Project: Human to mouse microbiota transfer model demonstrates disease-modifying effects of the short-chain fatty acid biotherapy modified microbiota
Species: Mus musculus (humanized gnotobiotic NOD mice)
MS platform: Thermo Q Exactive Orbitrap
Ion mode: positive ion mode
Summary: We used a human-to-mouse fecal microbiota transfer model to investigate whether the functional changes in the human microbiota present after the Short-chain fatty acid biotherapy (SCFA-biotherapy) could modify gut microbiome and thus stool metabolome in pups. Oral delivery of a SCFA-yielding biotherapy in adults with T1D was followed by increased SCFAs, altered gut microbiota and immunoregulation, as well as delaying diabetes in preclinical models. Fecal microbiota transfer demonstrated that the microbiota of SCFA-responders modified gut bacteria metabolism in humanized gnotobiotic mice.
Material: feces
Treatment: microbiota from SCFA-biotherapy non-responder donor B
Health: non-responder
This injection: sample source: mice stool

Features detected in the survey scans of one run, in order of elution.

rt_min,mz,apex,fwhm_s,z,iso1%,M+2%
5.04,366.203,1.5e6,13,-,-,-
5.04,213.124,1.4e6,49,-,-,-
5.04,378.202,1.3e6,5,-,-,-
5.04,376.233,1.2e6,15,-,-,-
5.04,495.246,1.1e6,5,-,-,-
5.06,347.161,2.0e6,10,-,-,-
5.06,425.192,2.0e6,20,-,-,-
5.06,408.212,1.7e6,28,-,-,-
5.06,363.239,1.5e6,15,-,-,-
5.06,367.188,1.4e6,22,-,-,-
5.06,317.172,1.4e6,17,-,-,-
5.06,514.249,1.3e6,7,-,-,-
5.06,433.197,1.2e6,46,-,-,-
5.06,520.277,1.2e6,12,-,-,-
5.06,389.196,1.1e6,20,-,-,-
5.07,518.262,3.4e6,21,-,-,-
5.07,607.312,1.2e6,9,-,-,-
5.09,431.218,2.5e6,29,-,-,-
5.09,337.177,1.8e6,18,-,-,-
5.09,380.265,1.7e6,12,-,-,-
5.09,421.209,1.3e6,6,-,-,-
5.09,414.156,1.2e6,11,-,-,-
5.09,438.225,1.1e6,13,-,-,-
5.10,239.150,3.3e6,24,-,-,-
5.12,376.139,1.8e6,34,-,-,-
5.12,434.182,1.8e6,25,-,-,-
5.12,309.182,1.5e6,31,-,-,-
5.12,423.179,1.4e6,29,-,-,-
5.12,519.267,1.3e6,13,-,-,-
5.13,337.141,1.8e6,24,-,-,-
5.13,384.165,1.4e6,23,-,-,-
5.13,325.140,1.4e6,30,-,-,-
5.13,391.187,1.1e6,25,-,-,-
5.13,303.193,1.1e6,23,-,-,-
5.15,450.176,5.2e6,28,1,31,-
5.15,232.098,3.9e6,30,-,-,-
5.15,355.187,3.9e6,22,-,-,-
5.15,498.325,3.6e6,28,-,-,-
5.15,432.165,2.5e6,20,-,-,-
5.15,277.176,2.4e6,22,-,-,-
5.15,256.176,2.3e6,20,-,-,-
5.15,395.182,2.1e6,27,-,-,-
5.15,296.162,2.1e6,20,-,-,-
5.15,209.118,1.9e6,25,-,-,-
5.15,369.167,1.9e6,23,-,-,-
5.15,390.155,1.4e6,31,-,-,-
5.15,405.168,1.4e6,36,-,-,-
5.15,448.219,1.3e6,17,-,-,-
5.15,411.177,1.2e6,9,-,-,-
5.15,271.154,1.1e6,21,-,-,-
5.15,357.301,1.1e6,17,-,-,-
5.16,435.225,3.2e6,18,-,-,-
5.16,279.135,3.0e6,67,-,-,-
5.16,450.224,1.8e6,20,-,-,-
5.16,397.209,1.4e6,15,-,-,-
5.16,319.128,1.3e6,46,-,-,-
5.16,437.194,1.3e6,38,-,-,-
5.16,448.161,1.1e6,22,-,-,-
5.18,362.124,2.9e6,80,-,-,-
5.18,506.280,2.6e6,23,-,-,-
5.18,422.183,1.4e6,27,-,-,-
5.18,318.167,1.3e6,14,-,-,-
5.18,435.185,1.2e6,8,-,-,-
5.19,311.161,3.6e6,26,-,-,-
5.19,335.161,3.1e6,36,1,29,-
5.19,242.114,2.6e6,26,-,-,-
5.19,658.199,2.4e6,30,-,-,-
5.19,269.150,2.2e6,26,-,-,-
5.19,334.129,1.9e6,27,-,-,-
5.19,410.183,1.4e6,27,-,-,-
5.19,385.215,1.4e6,29,-,-,-
5.21,239.139,4.3e6,31,-,-,-
5.21,269.175,4.2e6,24,-,-,-
5.21,377.171,3.8e6,19,-,-,-
5.21,314.173,1.5e6,15,-,-,-
5.21,499.329,1.2e6,28,-,-,-
5.21,345.146,1.1e6,31,-,-,-
5.21,422.145,1.1e6,68,-,-,-
5.21,433.167,1.1e6,35,-,-,-
5.22,323.161,2.7e6,38,-,-,-
5.22,427.220,2.0e6,14,-,-,-
5.22,333.145,1.5e6,27,-,-,-
5.22,232.155,1.4e6,22,-,-,-
5.24,363.156,2.0e6,52,-,-,-
5.24,408.165,1.9e6,43,-,-,-
5.24,273.124,1.6e6,19,-,-,-
5.24,250.108,1.5e6,80,-,-,-
5.24,468.187,1.5e6,36,-,-,-
5.24,280.130,1.3e6,18,-,-,-
5.24,320.163,1.3e6,28,-,-,-
5.24,418.150,1.3e6,6,-,-,-
5.24,349.176,1.3e6,29,-,-,-
5.25,338.122,4.3e6,81,-,-,-
5.25,188.129,3.7e6,30,-,-,-
5.25,222.113,2.6e6,35,-,-,-
5.25,339.155,2.3e6,32,-,-,-
5.25,402.211,2.0e6,27,-,-,-
5.25,276.181,1.9e6,26,-,-,-
5.25,365.171,1.8e6,36,-,-,-
5.25,361.140,1.7e6,19,-,-,-
5.25,359.182,1.6e6,35,-,-,-
5.25,379.103,1.6e6,23,-,-,-
5.25,249.126,1.5e6,22,-,-,-
5.25,293.150,1.5e6,37,-,-,-
5.25,391.153,1.4e6,21,-,-,-
5.25,309.157,1.3e6,16,-,-,-
5.25,332.113,1.2e6,26,-,-,-
5.27,210.113,3.5e6,35,-,-,-
5.27,377.192,2.7e6,36,-,-,-
5.27,366.154,2.4e6,31,-,-,-
5.27,321.144,2.2e6,41,-,-,-
5.27,381.118,2.0e6,65,-,-,-
5.27,240.069,1.9e6,21,-,-,-
5.27,483.334,1.8e6,26,-,-,-
5.27,237.124,1.7e6,20,-,-,-
5.27,420.167,1.5e6,27,-,-,-
5.27,378.118,1.5e6,73,-,-,-
5.27,355.151,1.4e6,81,-,-,-
5.27,287.161,1.4e6,40,-,-,-
5.27,392.134,1.4e6,39,-,-,-
5.27,224.128,1.2e6,71,-,-,-
5.27,286.141,1.2e6,76,-,-,-
5.27,435.181,1.1e6,36,-,-,-
5.27,471.349,1.1e6,54,-,-,-
5.27,323.134,1.1e6,12,-,-,-
5.27,424.160,1.1e6,46,-,-,-
5.27,312.159,1.1e6,34,-,-,-
5.28,297.181,2.6e6,25,-,-,-
5.28,353.171,2.4e6,39,-,-,-
5.28,350.122,2.2e6,87,-,-,-
5.28,396.165,1.9e6,76,-,-,-
5.28,243.134,1.9e6,30,-,-,-
5.28,302.160,1.2e6,31,-,-,-
5.28,246.124,1.2e6,30,-,-,-
5.28,262.108,1.2e6,36,-,-,-
5.28,393.168,1.2e6,31,-,-,-
5.28,378.174,1.1e6,28,-,-,-
5.30,324.158,3.5e6,28,-,-,-
5.30,184.061,2.7e6,15,-,-,-
5.30,306.134,2.4e6,81,-,-,-
5.30,288.290,2.2e6,26,-,-,-
5.30,394.150,1.8e6,38,-,-,-
5.30,278.197,1.6e6,19,-,-,-
5.30,378.155,1.6e6,30,-,-,-
5.30,266.139,1.5e6,27,-,-,-
5.30,409.165,1.3e6,15,-,-,-
5.31,380.171,2.1e6,26,-,-,-
5.31,352.176,1.3e6,22,-,-,-
5.33,295.166,4.0e6,33,-,-,-
5.33,624.448,3.8e6,66,1,58,-
5.33,283.129,2.1e6,32,-,-,-
5.33,452.192,1.3e6,26,-,-,-
5.33,293.114,1.2e6,16,-,-,-
5.33,133.101,1.2e6,75,-,-,-
5.33,375.156,1.1e6,45,-,-,-
5.34,439.357,2.7e6,61,-,-,-
5.34,308.149,2.1e6,43,-,-,-
5.34,436.161,1.5e6,50,-,-,-
5.34,379.187,1.0e6,23,-,-,-
5.36,299.126,1.3e6,15,-,-,-
5.36,274.108,1.2e6,67,-,-,-
5.36,324.108,1.1e6,56,-,-,-
5.37,423.363,2.5e6,56,-,-,-
5.37,394.197,1.4e6,35,-,-,-
5.37,398.182,1.1e6,70,-,-,-
5.39,217.155,2.6e6,31,-,-,-
5.39,327.155,2.6e6,38,-,-,-
5.39,455.353,1.8e6,16,-,-,-
5.39,473.363,1.4e6,38,-,-,-
5.39,300.290,1.4e6,19,-,-,-
5.39,301.177,1.2e6,45,-,-,-
5.39,419.182,1.1e6,8,-,-,-
5.41,223.170,3.5e6,55,-,-,-
5.41,246.170,3.2e6,61,-,-,-
5.41,367.151,1.9e6,39,-,-,-
5.41,254.114,1.6e6,40,-,-,-
5.41,459.383,1.5e6,61,-,-,-
5.42,298.164,1.3e6,36,-,-,-
5.42,242.139,1.1e6,73,-,-,-
5.45,309.144,2.0e6,17,-,-,-
5.48,263.103,1.9e6,79,-,-,-
5.48,421.208,1.5e6,38,-,-,-
5.50,271.191,3.3e6,27,-,-,-
5.50,406.150,1.3e6,60,-,-,-
5.51,300.158,1.5e6,4,-,-,-
5.51,239.075,1.3e6,26,-,-,-
5.51,254.139,1.2e6,87,-,-,-
5.51,374.143,1.1e6,47,-,-,-
5.53,171.113,2.2e6,85,-,-,-
5.53,273.182,1.2e6,36,-,-,-
5.54,235.170,4.8e6,46,-,-,-
5.54,193.123,4.4e6,76,-,-,-
5.54,212.137,1.2e6,47,-,-,-
5.56,292.118,3.2e6,79,-,-,-
5.56,409.164,1.1e6,16,-,-,-
5.57,271.060,2.5e6,40,-,-,-
5.57,271.051,1.1e6,37,-,-,-
5.59,325.092,2.6e6,64,-,-,-
5.59,473.215,1.2e6,11,-,-,-
5.60,216.123,2.6e6,99,-,-,-
5.62,271.106,1.1e6,15,-,-,-
5.62,338.175,1.1e6,10,-,-,-
5.65,316.155,1.3e6,46,-,-,-
5.68,203.092,1.1e6,12,-,-,-
5.75,315.156,1.2e6,70,-,-,-
5.77,273.123,1.1e6,11,-,-,-
5.79,397.171,1.1e6,8,-,-,-
5.80,381.167,1.6e6,5,-,-,-
5.86,262.165,2.7e6,40,-,-,-
5.91,440.361,1.1e6,52,-,-,-
5.92,284.126,1.3e6,66,-,-,-
5.94,224.103,3.4e6,86,-,-,-
5.94,256.176,1.3e6,19,-,-,-
5.95,171.066,1.5e6,35,-,-,-
5.95,276.087,1.2e6,82,-,-,-
5.97,278.102,2.1e6,85,-,-,-
5.98,228.123,2.2e6,74,-,-,-
6.00,229.155,2.3e6,89,-,-,-
6.00,344.133,1.1e6,45,-,-,-
6.01,267.134,3.3e6,88,-,-,-
6.01,283.142,3.2e6,63,-,-,-
6.01,222.077,2.9e6,81,-,-,-
6.01,144.102,1.8e6,31,-,-,-
6.01,356.134,1.7e6,50,-,-,-
6.01,412.161,1.3e6,59,-,-,-
6.01,276.108,1.2e6,59,-,-,-
6.01,304.118,1.2e6,91,-,-,-
6.03,309.086,3.0e6,34,-,-,-
6.03,226.119,2.0e6,81,-,-,-
6.03,360.165,1.7e6,45,-,-,-
6.03,396.129,1.2e6,93,-,-,-
6.03,199.061,1.1e6,77,-,-,-
6.03,342.119,1.1e6,79,-,-,-
6.04,255.087,5.2e6,46,-,-,-
6.04,258.134,3.2e6,93,-,-,-
6.04,240.087,2.1e6,16,-,-,-
6.04,402.211,2.0e6,27,-,-,-
6.04,348.144,1.8e6,29,-,-,-
6.04,330.155,1.5e6,85,-,-,-
6.04,231.134,1.3e6,70,-,-,-
6.04,276.145,1.2e6,88,-,-,-
6.04,258.097,1.1e6,45,-,-,-
6.06,203.139,4.9e6,78,-,-,-
6.06,186.077,4.0e6,88,-,-,-
6.06,296.148,1.8e6,46,-,-,-
6.06,152.071,1.5e6,26,-,-,-
6.06,376.139,1.2e6,20,-,-,-
6.06,332.113,1.1e6,53,-,-,-
6.06,176.092,1.1e6,104,-,-,-
6.06,212.150,1.1e6,18,-,-,-
6.06,351.170,1.1e6,24,-,-,-
6.07,248.092,4.2e6,46,-,-,-
6.07,241.118,1.6e6,49,-,-,-
6.07,264.087,1.3e6,33,-,-,-
6.07,300.158,1.1e6,13,-,-,-
6.09,327.107,1.7e6,86,-,-,-
6.09,273.074,1.6e6,19,-,-,-
6.09,264.123,1.5e6,77,-,-,-
6.09,111.044,1.3e6,76,-,-,-
6.10,198.077,1.8e6,44,-,-,-
6.10,116.071,1.8e6,76,-,-,-
6.10,194.082,1.7e6,59,-,-,-
6.12,233.150,2.5e6,82,-,-,-
6.12,218.093,1.5e6,43,-,-,-
6.13,204.123,2.0e6,41,-,-,-
6.13,251.103,1.1e6,61,-,-,-
6.15,271.060,5.1e6,29,-,-,-
6.15,271.130,2.4e6,15,-,-,-
6.15,224.092,2.3e6,70,-,-,-
6.15,310.091,1.2e6,53,-,-,-
6.16,226.108,3.5e6,58,-,-,-
6.16,231.171,3.3e6,7,-,-,-
6.16,354.154,2.7e6,57,-,-,-
6.16,208.097,2.2e6,29,-,-,-
6.16,384.164,1.6e6,32,-,-,-
6.16,302.123,1.5e6,46,-,-,-
6.16,428.156,1.3e6,37,-,-,-
6.16,393.167,1.1e6,17,-,-,-
6.18,184.061,3.1e6,22,-,-,-
6.18,232.098,2.7e6,6,-,-,-
6.18,368.133,1.5e6,81,-,-,-
6.18,253.118,1.4e6,52,-,-,-
6.18,319.128,1.3e6,13,-,-,-
6.18,192.069,1.1e6,46,-,-,-
6.19,240.124,4.3e6,80,-,-,-
6.19,324.143,4.2e6,62,-,-,-
6.19,130.087,3.2e6,25,-,-,-
6.19,200.092,3.2e6,113,-,-,-
6.19,295.129,1.9e6,30,-,-,-
6.19,240.069,1.9e6,7,-,-,-
6.19,229.118,1.5e6,52,-,-,-
6.19,284.149,1.3e6,88,-,-,-
6.19,302.103,1.2e6,47,-,-,-
6.19,407.182,1.2e6,47,-,-,-
6.19,220.118,1.1e6,46,-,-,-
6.19,223.108,1.1e6,45,-,-,-
6.21,256.118,4.2e6,55,-,-,-
6.21,322.127,3.3e6,44,-,-,-
6.21,282.133,3.0e6,39,-,-,-
6.21,210.077,2.9e6,20,-,-,-
6.21,308.112,2.8e6,43,-,-,-
6.21,294.132,2.7e6,46,-,-,-
6.21,170.082,2.7e6,51,-,-,-
6.21,316.139,2.4e6,35,-,-,-
6.21,252.087,2.3e6,50,-,-,-
6.21,186.113,2.1e6,31,-,-,-
6.21,398.144,1.7e6,52,-,-,-
6.21,282.097,1.6e6,38,-,-,-
6.21,237.076,1.5e6,10,-,-,-
6.21,283.166,1.4e6,104,-,-,-
6.21,379.150,1.3e6,8,-,-,-
6.21,346.128,1.3e6,11,-,-,-
6.21,352.175,1.3e6,22,-,-,-
6.21,377.135,1.2e6,33,-,-,-
6.21,306.098,1.2e6,77,-,-,-
6.21,236.113,1.2e6,54,-,-,-
6.21,406.150,1.1e6,11,-,-,-
6.22,296.113,3.7e6,87,-,-,-
6.22,268.118,3.7e6,58,-,-,-
6.22,266.102,3.6e6,82,-,-,-
6.22,281.150,3.6e6,77,-,-,-
6.22,238.108,3.0e6,92,-,-,-
6.22,340.138,2.9e6,101,-,-,-
6.22,265.118,2.6e6,49,-,-,-
6.22,269.113,2.5e6,21,-,-,-
6.22,336.143,2.4e6,40,-,-,-
6.22,252.123,2.4e6,85,-,-,-
6.22,320.112,2.3e6,21,-,-,-
6.22,368.170,1.9e6,25,-,-,-
6.22,198.113,1.7e6,92,-,-,-
6.22,228.087,1.6e6,71,-,-,-
6.22,262.129,1.6e6,53,-,-,-
6.22,372.165,1.5e6,27,-,-,-
6.22,346.149,1.4e6,29,-,-,-
6.22,246.123,1.2e6,7,-,-,-
6.22,124.076,1.2e6,32,-,-,-
6.22,248.103,1.1e6,74,-,-,-
6.24,310.128,4.8e6,89,-,-,-
6.24,225.124,4.2e6,88,-,-,-
6.24,196.097,3.5e6,58,-,-,-
6.24,214.108,3.0e6,90,-,-,-
6.24,298.128,3.0e6,98,-,-,-
6.24,397.113,2.8e6,83,-,-,-
6.24,312.143,2.7e6,62,-,-,-
6.24,280.117,2.7e6,46,-,-,-
6.24,326.123,2.5e6,38,-,-,-
6.24,314.123,2.5e6,62,-,-,-
6.24,190.108,2.2e6,77,-,-,-
6.24,270.134,2.1e6,95,-,-,-
6.24,184.097,2.0e6,52,-,-,-
6.24,314.160,1.9e6,9,-,-,-
6.24,254.150,1.9e6,23,-,-,-
6.24,206.083,1.8e6,30,-,-,-
6.24,304.139,1.8e6,11,-,-,-
6.24,356.170,1.7e6,25,-,-,-
6.24,273.123,1.7e6,9,-,-,-
6.24,365.144,1.5e6,21,-,-,-
6.24,285.144,1.4e6,10,-,-,-
6.24,207.066,1.4e6,42,-,-,-
6.24,183.066,1.3e6,40,-,-,-
6.24,420.166,1.3e6,43,-,-,-
6.24,246.098,1.2e6,74,-,-,-
6.24,281.114,1.2e6,54,-,-,-
6.24,272.149,1.1e6,31,-,-,-
6.25,309.038,3.4e6,55,-,-,-
6.25,241.070,2.9e6,79,-,-,-
6.25,284.112,2.8e6,56,-,-,-
6.25,211.108,2.6e6,30,-,-,-
6.25,242.103,2.4e6,67,-,-,-
6.25,201.076,2.1e6,35,-,-,-
6.25,300.143,2.0e6,61,-,-,-
6.25,286.127,2.0e6,37,-,-,-
6.25,338.160,1.9e6,21,-,-,-
6.25,345.118,1.8e6,34,-,-,-
6.25,199.108,1.6e6,46,-,-,-
6.25,277.118,1.5e6,32,-,-,-
6.25,231.087,1.4e6,35,-,-,-
6.25,128.071,1.3e6,67,-,-,-
6.27,151.097,3.4e6,31,-,-,-
6.27,364.138,3.2e6,39,-,-,-
6.27,281.092,1.8e6,30,-,-,-
6.27,307.129,1.5e6,19,-,-,-
6.27,180.066,1.5e6,60,-,-,-
6.27,473.215,1.1e6,48,-,-,-
6.27,334.165,1.1e6,12,-,-,-
6.28,174.113,3.7e6,90,-,-,-
6.28,417.203,3.0e6,32,-,-,-
6.28,235.060,2.9e6,27,-,-,-
6.28,244.118,2.6e6,77,-,-,-
6.28,370.149,2.4e6,56,-,-,-
6.28,328.138,2.1e6,51,-,-,-
6.28,232.118,2.0e6,44,-,-,-
6.28,165.055,2.0e6,23,-,-,-
6.28,271.051,1.9e6,17,-,-,-
6.28,293.113,1.4e6,21,-,-,-
6.28,322.144,1.4e6,26,-,-,-
6.28,168.123,1.3e6,35,-,-,-
6.28,168.066,1.2e6,51,-,-,-
6.28,313.140,1.2e6,42,-,-,-
6.28,144.066,1.1e6,28,-,-,-
